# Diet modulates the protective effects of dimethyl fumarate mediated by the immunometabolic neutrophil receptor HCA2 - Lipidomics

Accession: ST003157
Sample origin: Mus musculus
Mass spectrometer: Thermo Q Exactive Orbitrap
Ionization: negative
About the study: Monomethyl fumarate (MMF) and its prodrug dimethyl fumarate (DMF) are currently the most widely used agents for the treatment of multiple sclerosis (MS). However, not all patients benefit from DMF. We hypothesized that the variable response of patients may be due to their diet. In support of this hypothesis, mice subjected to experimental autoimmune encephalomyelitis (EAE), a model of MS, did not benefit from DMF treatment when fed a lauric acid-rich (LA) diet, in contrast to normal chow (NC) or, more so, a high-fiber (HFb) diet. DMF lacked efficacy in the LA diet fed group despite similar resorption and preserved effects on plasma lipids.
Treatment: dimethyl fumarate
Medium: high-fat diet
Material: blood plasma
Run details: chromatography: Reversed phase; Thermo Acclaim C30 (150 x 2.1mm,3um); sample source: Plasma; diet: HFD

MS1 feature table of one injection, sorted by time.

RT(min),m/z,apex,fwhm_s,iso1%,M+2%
9.57,2444.723,4.5e5,17,-,-
9.57,842.547,4.5e5,17,-,-
9.57,2388.747,3.6e5,13,156,-
9.57,2489.698,2.7e5,20,86,67
9.57,2470.728,2.5e5,20,99,74
9.57,2536.702,2.3e5,14,92,-
9.57,1503.873,2.0e5,14,-,-
9.57,1012.525,1.5e5,17,-,-
9.61,1643.109,6.5e5,17,92,54
9.61,2513.703,6.3e5,14,101,58
9.61,2547.681,6.2e5,14,59,48
9.61,2421.718,5.8e5,10,107,70
9.61,911.565,5.4e5,11,-,-
9.61,2603.656,5.2e5,20,80,85
9.61,2601.647,5.1e5,14,-,-
9.61,2476.694,5.0e5,17,164,-
9.61,852.645,4.9e5,14,-,-
9.61,1704.142,4.4e5,34,119,-
9.61,2568.676,3.3e5,20,113,-
9.61,776.561,2.5e5,24,-,-
9.61,2511.692,1.8e5,13,91,-
9.61,2454.700,1.2e5,20,-,-
9.68,1737.112,5.1e5,26,102,65
9.68,2555.679,4.4e5,14,106,105
9.68,1631.195,3.8e5,20,82,49
9.68,1628.076,3.2e5,18,-,-
9.68,1829.102,3.1e5,20,92,73
9.68,2545.677,3.0e5,23,-,-
9.68,1862.071,2.9e5,17,-,-
9.68,730.541,2.7e5,20,-,-
9.68,967.552,2.5e5,17,-,-
9.68,2577.647,2.4e5,21,123,-
9.68,2539.709,2.2e5,17,-,-
9.68,2553.687,1.8e5,20,-,-
9.68,2613.660,1.8e5,20,87,-
9.68,1805.101,1.8e5,23,96,91
9.68,2681.635,1.8e5,18,-,-
9.68,2638.663,1.6e5,14,102,-
9.68,2592.661,1.4e5,21,-,-
9.74,1787.130,4.6e5,10,108,-
9.74,1089.514,3.4e5,14,40,-
9.74,1731.155,3.2e5,40,64,-
9.74,808.513,3.1e5,14,-,-
9.74,892.610,2.9e5,14,-,-
9.74,1053.463,2.8e5,14,-,-
9.74,1864.078,2.5e5,21,-,-
9.74,814.501,2.5e5,14,-,-
9.74,2572.690,2.2e5,20,-,-
9.74,869.568,1.8e5,27,-,-
9.74,1756.166,1.5e5,24,-,-
9.80,756.519,6.7e5,14,61,-
9.80,1014.571,4.8e5,16,57,-
9.80,989.556,2.8e5,33,-,-
9.80,1683.136,1.6e5,21,-,-
9.80,1056.540,1.5e5,19,-,-
9.80,1717.146,1.3e5,13,162,-
9.85,361.163,4.2e5,64,-,-
9.85,824.546,3.8e5,13,-,-
9.85,1726.119,1.8e5,16,-,-
9.85,1658.133,1.7e5,16,-,-
9.85,783.538,1.4e5,13,-,-
9.85,1751.122,1.4e5,9,-,-
9.85,405.190,1.2e5,18,-,-
9.91,976.553,4.8e5,16,48,-
9.91,997.523,4.2e5,13,56,-
9.91,1496.884,1.6e5,13,82,-
9.91,1002.572,1.2e5,18,-,-
9.91,806.573,1.1e5,12,-,-
9.91,935.586,1.1e5,29,-,-
9.96,1055.593,2.7e5,13,60,-
9.96,1044.540,2.6e5,16,46,-
9.96,1123.580,1.2e5,13,-,-
9.96,1100.526,9.3e4,26,-,-
10.01,900.500,5.5e5,12,51,-
10.01,708.547,4.1e5,12,-,-
10.01,968.487,3.5e5,12,-,-
10.01,845.529,2.8e5,12,-,-
10.01,913.515,1.6e5,12,-,-
10.01,1001.569,1.1e5,16,-,-
10.01,895.549,6.6e4,12,-,-
10.06,848.546,6.6e5,16,50,-
10.06,972.597,1.8e5,27,-,-
10.06,938.534,1.7e5,25,41,-
10.06,1006.522,1.0e5,22,-,-
10.06,1033.542,9.8e4,29,-,-
10.11,726.546,6.0e5,13,37,-
10.11,1016.543,4.3e5,16,53,-
10.11,930.624,3.0e5,16,59,-
10.11,1581.170,2.9e5,13,-,-
10.11,1084.529,2.1e5,13,-,-
10.11,1088.527,1.4e5,19,-,-
10.18,952.552,5.6e5,20,-,-
10.18,1622.172,5.2e5,24,79,52
10.18,762.567,4.6e5,33,59,-
10.18,1611.190,3.3e5,21,-,-
10.18,1584.166,3.2e5,16,101,-
10.18,1020.539,3.1e5,16,51,-
10.18,1626.175,3.1e5,27,97,-
10.18,858.528,2.9e5,16,-,-
10.18,1606.182,2.6e5,13,131,70
